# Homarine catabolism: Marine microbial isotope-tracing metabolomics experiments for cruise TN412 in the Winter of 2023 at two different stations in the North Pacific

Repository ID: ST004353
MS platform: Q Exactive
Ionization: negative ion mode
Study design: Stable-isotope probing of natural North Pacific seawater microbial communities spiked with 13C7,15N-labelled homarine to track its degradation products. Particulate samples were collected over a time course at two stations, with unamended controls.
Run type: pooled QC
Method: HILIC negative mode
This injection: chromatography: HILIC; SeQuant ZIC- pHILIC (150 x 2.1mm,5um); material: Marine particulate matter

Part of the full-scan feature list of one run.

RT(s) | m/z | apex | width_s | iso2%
277 | 177.041 | 9.5e4 | 5 | -
277 | 99.055 | 9.5e4 | 5 | -
277 | 234.100 | 9.5e4 | 6 | -
277 | 125.071 | 9.4e4 | 29 | -
277 | 187.073 | 9.1e4 | 14 | -
277 | 176.057 | 9.0e4 | 11 | -
277 | 139.062 | 9.0e4 | 10 | -
277 | 154.061 | 9.0e4 | 6 | -
277 | 220.084 | 9.0e4 | 6 | -
277 | 141.066 | 8.9e4 | 8 | -
277 | 182.047 | 8.9e4 | 13 | -
277 | 207.088 | 8.6e4 | 8 | -
277 | 227.105 | 8.6e4 | 6 | -
277 | 178.073 | 8.6e4 | 6 | -
277 | 158.035 | 8.5e4 | 6 | -
277 | 135.019 | 8.5e4 | 3 | -
277 | 155.036 | 8.4e4 | 13 | -
277 | 179.093 | 8.3e4 | 11 | -
277 | 108.032 | 8.2e4 | 10 | -
277 | 185.046 | 8.2e4 | 6 | -
277 | 61.004 | 8.1e4 | 14 | -
277 | 224.094 | 7.7e4 | 9 | -
277 | 108.045 | 7.5e4 | 13 | -
277 | 164.057 | 7.4e4 | 7 | -
277 | 162.030 | 7.4e4 | 4 | -
277 | 96.959 | 6.8e4 | 15 | -
277 | 242.105 | 6.8e4 | 22 | -
277 | 252.101 | 6.7e4 | 7 | -
277 | 266.116 | 6.7e4 | 6 | -
277 | 226.085 | 6.5e4 | 7 | -
277 | 215.094 | 5.7e4 | 21 | -
277 | 114.935 | 5.5e4 | 10 | -
277 | 116.933 | 4.2e4 | 15 | -
278 | 82.953 | 4.2e5 | 10 | -
279 | 240.100 | 4.3e4 | 19 | -
280 | 134.059 | 9.0e4 | 16 | -
282 | 824.725 | 5.5e4 | 29 | -
283 | 214.081 | 1.4e5 | 9 | -
283 | 215.009 | 5.4e4 | 52 | -
284 | 61.017 | 1.5e5 | 17 | -
284 | 214.081 | 1.4e5 | 33 | -
284 | 89.023 | 5.8e4 | 64 | -
284 | 194.906 | 4.5e4 | 30 | -
290 | 155.001 | 9.5e4 | 17 | -
290 | 166.062 | 8.7e4 | 6 | -
290 | 146.046 | 7.3e4 | 12 | -
290 | 241.084 | 5.9e4 | 11 | -
290 | 218.105 | 5.7e4 | 6 | -
290 | 160.070 | 5.5e4 | 39 | -
290 | 108.044 | 4.7e4 | 7 | -
290 | 154.061 | 4.6e4 | 14 | -
290 | 182.046 | 4.3e4 | 12 | -
291 | 82.048 | 5.1e4 | 9 | -
293 | 61.027 | 7.1e4 | 45 | -
293 | 93.028 | 4.3e4 | 17 | -
294 | 212.018 | 4.2e4 | 72 | -
294 | 251.105 | 4.2e4 | 8 | -
295 | 473.283 | 6.2e4 | 24 | -
295 | 293.176 | 6.1e4 | 56 | -
295 | 199.170 | 4.9e4 | 7 | -
296 | 61.005 | 5.3e4 | 6 | -
296 | 122.054 | 4.9e4 | 12 | -
296 | 377.983 | 4.7e4 | 55 | -
297 | 214.080 | 1.5e5 | 17 | -
297 | 114.935 | 5.4e4 | 9 | -
298 | 238.128 | 4.4e4 | 22 | -
302 | 266.090 | 5.5e4 | 31 | -
303 | 91.021 | 1.7e5 | 120 | -
303 | 87.008 | 1.0e5 | 28 | -
303 | 151.039 | 5.0e4 | 9 | -
304 | 114.935 | 5.0e4 | 11 | -
305 | 103.039 | 1.1e5 | 33 | -
305 | 73.016 | 5.0e4 | 10 | -
305 | 172.070 | 4.7e4 | 40 | -
305 | 61.037 | 4.7e4 | 7 | -
305 | 171.138 | 4.3e4 | 39 | -
306 | 61.001 | 3.6e5 | 25 | -
306 | 135.970 | 8.5e4 | 17 | -
306 | 61.004 | 8.3e4 | 14 | -
306 | 135.043 | 7.7e4 | 29 | -
306 | 239.140 | 6.3e4 | 21 | -
306 | 135.050 | 5.8e4 | 36 | -
306 | 83.035 | 5.6e4 | 6 | -
306 | 288.072 | 4.7e4 | 17 | -
306 | 82.048 | 4.3e4 | 8 | -
307 | 249.977 | 3.9e5 | 438 | -
307 | 199.062 | 5.3e4 | 32 | -
308 | 251.105 | 5.6e4 | 8 | -
308 | 214.109 | 5.3e4 | 7 | -
308 | 272.019 | 5.2e4 | 20 | -
308 | 151.070 | 5.1e4 | 12 | -
309 | 115.039 | 1.1e5 | 42 | -
309 | 132.019 | 4.3e4 | 27 | -
312 | 61.004 | 6.1e4 | 18 | -
312 | 229.084 | 5.4e4 | 29 | -
313 | 125.071 | 8.4e4 | 6 | -
313 | 124.059 | 8.2e4 | 12 | -
313 | 187.098 | 5.6e4 | 28 | -
313 | 135.038 | 5.6e4 | 23 | -
313 | 223.073 | 5.0e4 | 24 | -
315 | 61.017 | 2.3e5 | 7 | -
315 | 166.062 | 8.0e4 | 31 | -
315 | 108.044 | 5.6e4 | 21 | -
315 | 215.105 | 4.9e4 | 16 | -
315 | 266.116 | 4.7e4 | 11 | -
315 | 205.073 | 4.3e4 | 25 | -
316 | 96.056 | 3.4e5 | 36 | -
316 | 61.017 | 2.9e5 | 10 | -
316 | 61.115 | 1.6e5 | 40 | -
316 | 188.057 | 1.2e5 | 7 | -
316 | 123.019 | 8.2e4 | 8 | -
316 | 61.036 | 7.3e4 | 41 | -
316 | 176.057 | 5.7e4 | 32 | -
316 | 64.018 | 5.7e4 | 8 | -
316 | 159.030 | 5.4e4 | 17 | -
316 | 179.093 | 4.8e4 | 33 | -
316 | 251.105 | 4.7e4 | 4 | -
317 | 93.008 | 2.1e5 | 28 | -
317 | 173.046 | 2.0e5 | 10 | -
317 | 210.078 | 1.3e5 | 15 | -
317 | 241.084 | 6.2e4 | 10 | -
317 | 170.047 | 5.7e4 | 25 | -
317 | 129.045 | 5.4e4 | 17 | -
317 | 103.029 | 5.1e4 | 36 | -
317 | 112.039 | 5.0e4 | 37 | -
317 | 149.071 | 5.0e4 | 23 | -
317 | 148.070 | 5.0e4 | 14 | -
317 | 140.977 | 4.6e4 | 15 | -
318 | 93.000 | 2.9e5 | 13 | -
319 | 214.081 | 1.2e5 | 21 | -
319 | 74.990 | 7.8e4 | 14 | -
319 | 252.100 | 4.8e4 | 19 | -
320 | 154.061 | 6.1e4 | 17 | -
320 | 116.034 | 4.5e4 | 15 | -
320 | 187.081 | 4.4e4 | 11 | -
320 | 151.051 | 5.4e4 | 21 | -
320 | 242.105 | 4.9e4 | 32 | -
320 | 66.017 | 4.7e4 | 6 | -
320 | 171.138 | 4.5e4 | 8 | -
321 | 207.088 | 4.7e4 | 22 | -
324 | 76.987 | 1.9e5 | 9 | -
324 | 107.037 | 8.8e4 | 6 | -
324 | 139.062 | 5.2e4 | 22 | -
325 | 84.044 | 1.4e5 | 59 | -
325 | 112.984 | 5.3e4 | 29 | -
325 | 97.003 | 4.4e4 | 7 | -
326 | 76.969 | 3.4e5 | 156 | -
326 | 214.080 | 1.1e5 | 15 | -
326 | 170.996 | 5.7e4 | 47 | -
327 | 239.140 | 6.0e4 | 22 | -
328 | 74.993 | 4.5e4 | 41 | -
330 | 154.087 | 6.6e4 | 159 | -
330 | 146.024 | 4.5e4 | 9 | -
331 | 135.944 | 1.6e5 | 162 | -
331 | 214.080 | 1.5e5 | 50 | -
331 | 154.061 | 4.7e4 | 11 | -
331 | 337.906 | 4.5e4 | 12 | -
332 | 61.006 | 4.9e4 | 14 | -
333 | 126.904 | 3.5e5 | 4 | -
333 | 207.066 | 7.6e4 | 21 | -
334 | 165.077 | 1.6e5 | 16 | -
334 | 84.019 | 1.4e5 | 8 | -
334 | 104.024 | 1.2e5 | 9 | -
334 | 152.046 | 1.1e5 | 8 | -
334 | 97.003 | 5.5e4 | 6 | -
334 | 377.983 | 4.9e4 | 29 | -
335 | 69.008 | 2.1e5 | 9 | -
335 | 164.046 | 1.0e5 | 6 | -
335 | 93.019 | 6.0e4 | 8 | -
335 | 123.030 | 6.0e4 | 10 | -
335 | 148.070 | 4.2e4 | 5 | -
335 | 135.038 | 4.2e4 | 6 | -
336 | 473.283 | 4.8e4 | 32 | -
337 | 170.996 | 5.2e4 | 13 | -
337 | 114.935 | 4.8e4 | 9 | -
338 | 100.985 | 4.1e5 | 15 | -
339 | 61.017 | 3.2e5 | 15 | -
340 | 61.027 | 6.4e4 | 25 | -
340 | 73.016 | 5.9e4 | 29 | -
341 | 213.074 | 1.3e5 | 6 | -
342 | 235.121 | 8.6e4 | 91 | -
342 | 211.912 | 4.5e4 | 17 | -
343 | 189.078 | 4.4e5 | 5 | -
343 | 172.062 | 4.3e5 | 7 | -
343 | 144.056 | 4.3e5 | 9 | -
343 | 108.056 | 4.2e5 | 6 | -
343 | 65.997 | 4.2e5 | 25 | -
343 | 149.046 | 3.8e5 | 6 | -
343 | 173.083 | 3.6e5 | 6 | -
343 | 108.019 | 3.6e5 | 5 | -
343 | 160.062 | 3.5e5 | 4 | -
343 | 97.040 | 3.3e5 | 7 | -
343 | 67.029 | 3.3e5 | 13 | -
343 | 198.078 | 3.3e5 | 12 | -
343 | 121.040 | 3.3e5 | 9 | -
343 | 161.046 | 3.2e5 | 5 | -
343 | 202.073 | 3.0e5 | 6 | -
343 | 161.083 | 3.0e5 | 10 | -
343 | 119.024 | 2.9e5 | 5 | -
343 | 187.062 | 2.8e5 | 5 | -
343 | 146.035 | 2.8e5 | 4 | -
343 | 200.094 | 2.7e5 | 4 | -
343 | 174.078 | 2.6e5 | 5 | -
343 | 125.035 | 2.6e5 | 6 | -
343 | 216.089 | 2.6e5 | 5 | -
343 | 190.073 | 2.5e5 | 9 | -
343 | 225.089 | 2.4e5 | 4 | -
343 | 61.017 | 2.4e5 | 26 | -
343 | 158.046 | 2.4e5 | 5 | -
343 | 94.040 | 2.4e5 | 4 | -
343 | 98.024 | 2.4e5 | 7 | -
343 | 160.051 | 2.3e5 | 6 | -
343 | 111.019 | 2.2e5 | 10 | -
343 | 185.083 | 2.2e5 | 13 | -
343 | 164.046 | 2.1e5 | 4 | -
343 | 188.094 | 2.1e5 | 6 | -
343 | 151.062 | 2.1e5 | 4 | -
343 | 165.077 | 2.0e5 | 6 | -
343 | 213.089 | 2.0e5 | 23 | -
343 | 183.067 | 1.9e5 | 6 | -
343 | 204.089 | 1.9e5 | 4 | -
343 | 92.032 | 1.9e5 | 12 | -
343 | 184.062 | 1.8e5 | 9 | -
343 | 179.057 | 1.8e5 | 4 | -
343 | 148.062 | 1.8e5 | 3 | -
343 | 215.105 | 1.8e5 | 5 | -
343 | 152.046 | 1.8e5 | 6 | -
343 | 123.067 | 1.8e5 | 10 | -
343 | 191.093 | 1.7e5 | 9 | -
343 | 203.093 | 1.7e5 | 5 | -
343 | 173.046 | 1.7e5 | 13 | -
343 | 139.050 | 1.7e5 | 5 | -
343 | 228.089 | 1.6e5 | 4 | -
343 | 137.046 | 1.6e5 | 4 | -
343 | 166.061 | 1.6e5 | 6 | -
343 | 94.004 | 1.5e5 | 4 | -
343 | 158.072 | 1.5e5 | 9 | -
343 | 104.024 | 1.5e5 | 8 | -
343 | 201.078 | 1.5e5 | 5 | -
343 | 174.067 | 1.5e5 | 6 | -
343 | 135.030 | 1.5e5 | 6 | -
343 | 191.057 | 1.5e5 | 5 | -
343 | 201.089 | 1.4e5 | 6 | -
343 | 149.082 | 1.4e5 | 4 | -
343 | 218.105 | 1.4e5 | 6 | -
343 | 193.073 | 1.4e5 | 4 | -
343 | 178.062 | 1.3e5 | 6 | -
343 | 199.073 | 1.3e5 | 9 | -
343 | 98.035 | 1.3e5 | 7 | -
343 | 146.046 | 1.3e5 | 5 | -
343 | 176.082 | 1.3e5 | 5 | -
343 | 147.030 | 1.3e5 | 5 | -
343 | 140.046 | 1.3e5 | 8 | -
343 | 255.100 | 1.2e5 | 5 | -
343 | 117.045 | 1.2e5 | 9 | -
343 | 151.050 | 1.2e5 | 6 | -
343 | 230.105 | 1.2e5 | 5 | -
343 | 241.084 | 1.2e5 | 6 | -
343 | 137.071 | 1.2e5 | 6 | -
343 | 112.040 | 1.2e5 | 5 | -
343 | 119.048 | 1.1e5 | 5 | -
343 | 138.030 | 1.1e5 | 6 | -
343 | 150.030 | 1.1e5 | 12 | -
343 | 239.105 | 1.1e5 | 5 | -
343 | 152.082 | 1.1e5 | 13 | -
343 | 180.077 | 1.1e5 | 4 | -
343 | 96.008 | 1.1e5 | 7 | -
343 | 218.068 | 1.1e5 | 5 | -
343 | 243.100 | 1.1e5 | 8 | -
343 | 227.105 | 1.1e5 | 8 | -
343 | 192.089 | 1.1e5 | 7 | -
343 | 200.057 | 1.1e5 | 6 | -
343 | 217.084 | 1.1e5 | 5 | -
343 | 93.019 | 1.0e5 | 6 | -
343 | 126.066 | 1.0e5 | 6 | -
343 | 108.032 | 1.0e5 | 7 | -
343 | 115.029 | 1.0e5 | 27 | -
343 | 237.089 | 1.0e5 | 7 | -
343 | 211.074 | 9.9e4 | 8 | -
343 | 176.094 | 9.8e4 | 6 | -
343 | 179.093 | 9.7e4 | 9 | -
343 | 159.030 | 9.5e4 | 6 | -
343 | 229.084 | 9.4e4 | 6 | -
343 | 176.057 | 9.2e4 | 9 | -
343 | 153.066 | 9.2e4 | 5 | -
343 | 223.074 | 9.1e4 | 6 | -
343 | 119.035 | 9.0e4 | 11 | -
343 | 252.100 | 9.0e4 | 12 | -
343 | 257.116 | 8.7e4 | 6 | -
343 | 205.073 | 8.7e4 | 6 | -
343 | 189.089 | 8.6e4 | 13 | -
343 | 224.094 | 8.6e4 | 18 | -
343 | 172.051 | 8.5e4 | 9 | -
343 | 115.050 | 8.2e4 | 7 | -
343 | 141.066 | 8.2e4 | 12 | -
343 | 164.057 | 8.1e4 | 8 | -
343 | 214.109 | 7.9e4 | 6 | -
343 | 197.083 | 7.7e4 | 6 | -
343 | 154.061 | 7.7e4 | 7 | -
343 | 158.035 | 7.6e4 | 31 | -
343 | 215.094 | 7.3e4 | 6 | -
343 | 72.992 | 7.0e4 | 29 | -
343 | 139.062 | 6.9e4 | 6 | -
343 | 220.084 | 6.5e4 | 7 | -
343 | 99.055 | 6.5e4 | 5 | -
343 | 207.088 | 6.3e4 | 6 | -
343 | 165.041 | 6.0e4 | 14 | -
343 | 87.008 | 5.6e4 | 11 | -
343 | 185.046 | 5.4e4 | 9 | -
343 | 170.072 | 5.1e4 | 6 | -
343 | 187.098 | 4.7e4 | 13 | -
343 | 178.073 | 4.7e4 | 47 | -
343 | 129.045 | 4.6e4 | 14 | -
343 | 61.001 | 4.0e5 | 149 | -
343 | 164.082 | 1.8e5 | 6 | -
343 | 137.035 | 1.5e5 | 5 | -
343 | 96.959 | 1.3e5 | 4 | -
343 | 113.035 | 1.3e5 | 10 | -
343 | 95.060 | 1.2e5 | 22 | -
343 | 143.035 | 1.1e5 | 6 | -
343 | 145.983 | 7.8e4 | 9 | -
343 | 232.084 | 7.3e4 | 6 | -
343 | 242.105 | 6.2e4 | 12 | -
343 | 114.935 | 5.9e4 | 38 | -
343 | 170.047 | 5.1e4 | 6 | -
343 | 116.034 | 4.7e4 | 11 | -
343 | 90.970 | 4.5e4 | 22 | -
343 | 140.977 | 4.4e4 | 9 | -
347 | 300.980 | 4.5e4 | 12 | -
348 | 61.027 | 7.5e4 | 73 | -
348 | 313.910 | 6.8e4 | 20 | -
349 | 112.051 | 1.3e5 | 6 | -
349 | 85.040 | 7.9e4 | 26 | -
350 | 379.882 | 7.3e4 | 16 | -
350 | 61.037 | 4.5e4 | 7 | -
351 | 214.081 | 1.7e5 | 24 | -
351 | 273.917 | 6.6e4 | 20 | -
352 | 62.984 | 1.9e5 | 15 | -
352 | 73.016 | 5.5e4 | 14 | -
352 | 61.005 | 5.3e4 | 11 | -
353 | 184.007 | 4.4e4 | 29 | -
354 | 61.017 | 3.6e5 | 10 | -
354 | 61.010 | 5.2e4 | 20 | -
354 | 215.009 | 5.0e4 | 9 | -
354 | 66.017 | 4.7e4 | 10 | -
354 | 207.945 | 7.3e4 | 9 | -
354 | 358.895 | 6.0e4 | 10 | -
354 | 252.930 | 5.7e4 | 9 | -
354 | 337.907 | 5.4e4 | 21 | -
354 | 137.054 | 5.1e4 | 14 | -
356 | 116.024 | 2.4e5 | 40 | -
356 | 151.062 | 1.6e5 | 5 | -
356 | 107.037 | 1.2e5 | 17 | -
356 | 146.054 | 1.2e5 | 10 | -
356 | 199.073 | 1.1e5 | 9 | -
356 | 222.063 | 1.0e5 | 5 | -
356 | 229.084 | 7.6e4 | 10 | -
356 | 176.057 | 7.2e4 | 5 | -
356 | 122.054 | 6.4e4 | 6 | -
356 | 134.054 | 6.0e4 | 15 | -
356 | 141.066 | 5.6e4 | 15 | -
356 | 178.073 | 5.5e4 | 6 | -
356 | 148.070 | 5.3e4 | 6 | -
356 | 112.039 | 4.9e4 | 22 | -
356 | 90.970 | 4.8e4 | 5 | -
356 | 123.030 | 4.3e4 | 6 | -
357 | 134.059 | 9.8e4 | 10 | -
357 | 169.051 | 8.8e4 | 32 | -
357 | 146.046 | 7.2e4 | 13 | -
358 | 101.980 | 6.4e4 | 16 | -
358 | 61.043 | 4.2e4 | 8 | -
359 | 158.054 | 4.3e4 | 6 | -
360 | 61.001 | 3.5e5 | 16 | -
362 | 152.038 | 6.9e4 | 15 | -
363 | 61.036 | 5.5e4 | 16 | -
363 | 61.036 | 4.2e4 | 8 | -
364 | 61.017 | 1.7e5 | 6 | -
367 | 176.093 | 4.5e4 | 23 | -
368 | 138.019 | 5.5e4 | 57 | -
369 | 73.028 | 2.2e5 | 340 | -
369 | 91.039 | 1.7e5 | 14 | -
369 | 89.023 | 6.4e4 | 22 | -
372 | 229.084 | 4.9e4 | 6 | -
373 | 110.024 | 4.2e4 | 12 | -
374 | 96.044 | 4.2e4 | 8 | -
375 | 61.017 | 1.5e5 | 10 | -
377 | 61.017 | 3.4e5 | 17 | -
377 | 144.060 | 1.7e5 | 21 | -
377 | 136.039 | 1.2e5 | 19 | -
377 | 92.049 | 1.1e5 | 40 | -
377 | 290.018 | 5.8e4 | 19 | -
378 | 214.081 | 1.2e5 | 16 | -
378 | 239.140 | 6.7e4 | 21 | -
378 | 172.007 | 6.0e4 | 13 | -
378 | 99.067 | 5.7e4 | 20 | -
379 | 224.046 | 4.4e4 | 19 | -
380 | 76.969 | 3.4e5 | 6 | -
381 | 96.976 | 1.1e5 | 140 | -
381 | 146.046 | 5.3e4 | 9 | -
381 | 242.105 | 5.0e4 | 11 | -
